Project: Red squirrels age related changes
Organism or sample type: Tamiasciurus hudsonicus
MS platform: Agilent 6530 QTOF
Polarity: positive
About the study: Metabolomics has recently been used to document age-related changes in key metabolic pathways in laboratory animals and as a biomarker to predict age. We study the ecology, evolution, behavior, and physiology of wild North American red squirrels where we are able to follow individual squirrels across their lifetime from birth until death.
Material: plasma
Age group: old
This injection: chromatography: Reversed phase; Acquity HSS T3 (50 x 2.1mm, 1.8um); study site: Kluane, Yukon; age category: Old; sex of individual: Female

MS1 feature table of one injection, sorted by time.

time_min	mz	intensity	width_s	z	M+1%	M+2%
24.16	432.749	3.4e3	3	-	-	-
24.16	890.524	2.9e3	3	-	-	-
24.16	908.495	2.7e3	3	-	-	-
24.16	910.523	2.7e3	4	1	48	-
24.17	825.544	7.5e3	4	2	110	-
24.17	794.542	6.0e3	5	2	85	-
24.17	804.033	4.5e3	5	-	-	-
24.17	464.315	4.3e3	4	1	25	-
24.18	764.526	1.1e4	4	1	48	-
24.18	391.754	1.0e4	3	2	48	-
24.18	817.046	4.8e3	4	-	-	-
24.18	797.536	4.0e3	3	2	84	-
24.18	814.041	9.1e3	3	2	66	-
24.18	822.529	5.2e3	15	2	101	-
24.18	786.041	2.7e3	7	-	-	-
24.19	792.028	4.3e3	4	1	62	-
24.20	759.561	3.1e3	7	-	-	-
24.23	788.539	5.2e3	13	2	83	-
24.23	803.043	5.0e3	6	-	-	-
24.23	418.748	4.7e3	7	-	-	-
24.23	810.028	3.6e3	9	-	-	-
24.23	797.526	2.9e3	3	2	93	-
24.23	502.330	1.6e4	8	1	27	13
24.23	810.533	1.2e4	6	2	80	-
24.23	337.167	9.6e3	8	1	21	45
24.23	762.518	5.7e3	7	1	56	-
24.23	781.023	2.8e3	5	-	-	-
24.24	419.748	1.1e4	8	2	55	-
24.24	762.511	6.5e3	4	1	49	-
24.24	809.562	6.1e3	4	-	-	-
24.24	285.132	5.8e3	9	1	18	-
24.24	792.040	3.2e3	8	-	-	-
24.25	751.571	1.7e4	5	1	48	-
24.25	615.262	8.1e3	10	1	48	25
24.25	420.747	5.7e3	8	2	53	-
24.25	866.521	4.4e3	8	1	50	-
24.25	393.261	3.4e3	5	-	-	-
24.25	678.541	2.8e3	5	1	53	-
24.26	384.272	7.3e3	4	2	47	-
24.26	872.534	3.8e3	5	-	-	-
24.27	367.336	8.7e3	3	1	26	-
24.27	824.564	5.1e3	4	-	-	-
24.27	159.982	4.9e3	9	-	-	-
24.27	884.494	4.3e3	8	1	62	68
24.27	116.986	4.2e3	9	-	-	-
24.27	862.511	3.6e3	4	1	61	65
24.27	885.508	2.7e3	6	-	-	-
24.28	145.955	1.6e4	9	-	-	-
24.28	141.959	1.2e4	9	-	-	-
24.28	127.957	8.3e3	9	-	-	-
24.28	776.540	6.5e3	4	2	95	-
24.28	780.037	5.3e3	5	1	47	-
24.28	167.010	4.4e3	8	-	-	-
24.28	716.557	3.8e3	5	-	-	-
24.28	786.025	3.2e3	5	-	-	-
24.28	113.976	3.2e3	8	-	-	-
24.28	923.496	3.2e3	9	1	70	62
24.28	874.493	2.7e3	6	1	62	60
24.28	147.952	2.6e3	9	-	-	-
24.28	794.566	1.7e4	5	-	-	-
24.28	99.969	1.4e4	9	-	-	-
24.28	140.995	1.2e4	9	-	-	-
24.28	816.546	1.1e4	9	1	56	29
24.28	101.965	5.7e3	9	-	-	-
24.28	909.541	5.5e3	5	1	53	-
24.28	142.990	5.2e3	9	-	-	-
24.28	749.616	3.7e3	4	-	-	-
24.28	786.542	3.7e3	3	1	51	-
24.28	873.513	3.1e3	3	-	-	-
24.28	205.987	3.0e3	9	-	-	-
24.28	311.150	2.7e3	4	-	-	-
24.29	469.366	1.7e4	4	1	33	-
24.29	429.372	1.1e4	4	1	32	-
24.29	796.574	6.1e3	5	-	-	-
24.29	174.958	4.5e3	6	-	-	-
24.29	627.535	3.6e3	9	1	51	-
24.29	798.535	3.6e3	12	1	57	80
24.29	126.986	3.1e3	10	-	-	-
24.29	98.962	2.8e3	7	-	-	-
24.30	738.542	3.4e3	4	-	-	-
24.30	763.049	2.6e3	3	-	-	-
24.31	372.273	1.3e4	3	2	44	-
24.31	404.762	4.7e3	5	2	56	-
24.31	797.551	3.3e3	5	-	-	-
24.31	773.563	2.8e3	4	-	-	-
24.31	401.770	2.8e3	2	2	60	-
24.31	886.512	2.7e3	4	-	-	-
24.31	381.258	2.6e3	4	2	50	-
24.32	818.042	2.9e3	7	-	-	-
24.33	775.049	4.5e3	4	2	105	-
24.33	592.264	3.5e3	7	1	31	-
24.33	890.519	3.5e3	6	1	59	24
24.34	825.541	1.6e4	4	2	105	-
24.34	431.749	8.2e3	5	2	57	-
24.34	835.030	7.0e3	4	2	98	-
24.34	385.168	6.0e3	5	1	26	-
24.34	430.749	5.5e3	4	2	48	-
24.34	432.749	4.4e3	4	2	60	-
24.34	444.260	3.6e3	4	2	73	-
24.34	908.497	3.3e3	5	-	-	-
24.34	947.498	2.8e3	5	1	64	-
24.35	772.576	8.3e3	3	1	42	-
24.35	856.580	6.7e3	5	1	58	22
24.35	787.516	4.7e3	3	-	-	-
24.35	781.049	3.3e3	3	1	61	-
24.35	910.517	2.6e3	3	-	-	-
24.35	834.020	2.6e3	5	-	-	-
24.36	739.573	1.5e4	3	1	58	17
24.36	591.263	8.5e3	7	-	-	-
24.36	854.564	7.4e3	5	1	59	-
24.36	378.273	6.8e3	3	2	47	-
24.36	766.552	6.1e3	5	-	-	-
24.37	813.541	1.0e4	6	2	90	-
24.37	795.571	9.7e3	3	-	-	-
24.37	824.031	3.6e3	5	1	55	-
24.38	420.252	4.0e3	3	-	-	-
24.38	418.749	3.9e3	3	-	-	-
24.38	884.496	3.0e3	4	-	-	-
24.38	801.540	1.6e4	3	2	110	-
24.38	811.030	7.3e3	4	2	95	-
24.38	361.167	6.8e3	3	1	22	-
24.38	789.543	4.4e3	9	-	-	-
24.38	810.024	2.7e3	4	-	-	-
24.39	812.030	4.1e3	4	1	33	-
24.39	790.553	4.0e3	5	-	-	-
24.41	740.525	5.1e3	3	1	56	-
24.41	720.555	4.7e3	3	1	42	-
24.41	790.041	4.2e3	5	-	-	-
24.50	833.588	1.4e4	5	1	31	-
24.50	716.524	1.1e4	4	1	43	-
24.50	786.529	9.4e3	2	2	65	-
24.50	420.262	2.8e3	3	-	-	-
24.51	777.543	1.5e4	4	2	100	-
24.51	478.330	1.1e4	4	1	24	-
24.51	790.549	7.0e3	5	1	47	-
24.51	770.567	5.5e3	3	1	45	-
24.51	407.750	5.4e3	4	2	50	-
24.51	381.354	5.3e3	3	1	37	-
24.51	591.264	5.1e3	4	1	40	-
24.51	854.568	3.7e3	4	1	47	24
24.51	406.751	3.1e3	3	2	47	-
24.51	789.541	2.8e3	5	2	105	-
24.51	339.166	2.7e3	4	-	-	-
24.52	804.554	1.3e4	4	1	72	-
24.52	792.590	1.3e4	4	1	52	25
24.52	754.576	4.7e3	3	1	56	-
24.52	99.969	3.9e3	5	-	-	-
24.52	406.746	3.4e3	5	2	44	-
24.52	141.959	3.3e3	4	-	-	-
24.52	410.762	3.1e3	3	2	55	-
24.52	140.996	3.1e3	5	-	-	-
24.52	797.583	2.7e3	4	-	-	-
24.53	125.986	1.4e4	5	-	-	-
24.53	143.959	1.1e4	5	-	-	-
24.53	802.551	1.1e4	3	2	105	-
24.53	184.985	8.4e3	5	-	-	-
24.53	168.983	7.1e3	5	1	21	-
24.53	812.038	5.4e3	3	1	56	-
24.53	806.053	4.1e3	4	-	-	-
24.53	186.982	3.4e3	5	-	-	-
24.53	814.560	3.4e3	4	-	-	-
24.53	743.603	3.3e3	4	1	53	-
24.53	84.960	6.3e3	5	-	-	-
24.53	812.567	5.7e3	3	-	-	-
24.53	145.955	4.2e3	5	-	-	-
24.53	432.757	3.4e3	4	-	-	-
24.53	837.046	3.3e3	3	2	90	-
24.53	811.041	2.7e3	4	-	-	-
24.53	431.756	2.6e3	3	2	47	-
24.54	827.558	6.1e3	3	2	122	-
24.54	772.586	6.0e3	4	1	51	19
24.54	361.169	3.6e3	4	1	25	49
24.54	836.555	3.6e3	4	-	-	-
24.55	768.571	1.1e4	4	-	-	-
24.55	730.575	4.1e3	4	-	-	-
24.55	824.545	3.6e3	4	-	-	-
24.56	815.559	6.1e3	4	2	108	-
24.63	803.556	1.6e4	6	2	94	-
24.63	812.547	9.6e3	5	2	71	-
24.63	790.569	7.8e3	11	1	52	-
24.63	805.061	4.3e3	5	1	35	-
24.63	339.168	2.7e3	6	-	-	-
24.63	504.345	1.1e4	5	1	26	-
24.63	337.167	6.5e3	6	-	-	-
24.63	764.523	6.1e3	4	1	57	-
24.63	419.756	3.6e3	5	-	-	-
24.63	783.038	3.0e3	12	1	46	-
24.63	421.253	2.6e3	4	-	-	-
24.63	886.513	2.6e3	7	1	57	64
24.64	145.954	6.4e3	4	-	-	-
24.64	748.533	6.3e3	4	1	52	-
24.64	420.756	5.3e3	5	2	45	-
24.64	617.278	4.9e3	11	1	45	-
24.64	842.568	3.7e3	4	1	69	31
24.64	421.756	2.6e3	5	2	50	-
24.64	868.540	2.6e3	4	1	59	23
24.65	143.959	1.4e4	4	-	-	-
24.65	184.985	1.1e4	4	1	11	39
24.65	84.960	9.5e3	4	-	-	-
24.65	168.982	9.5e3	4	1	19	-
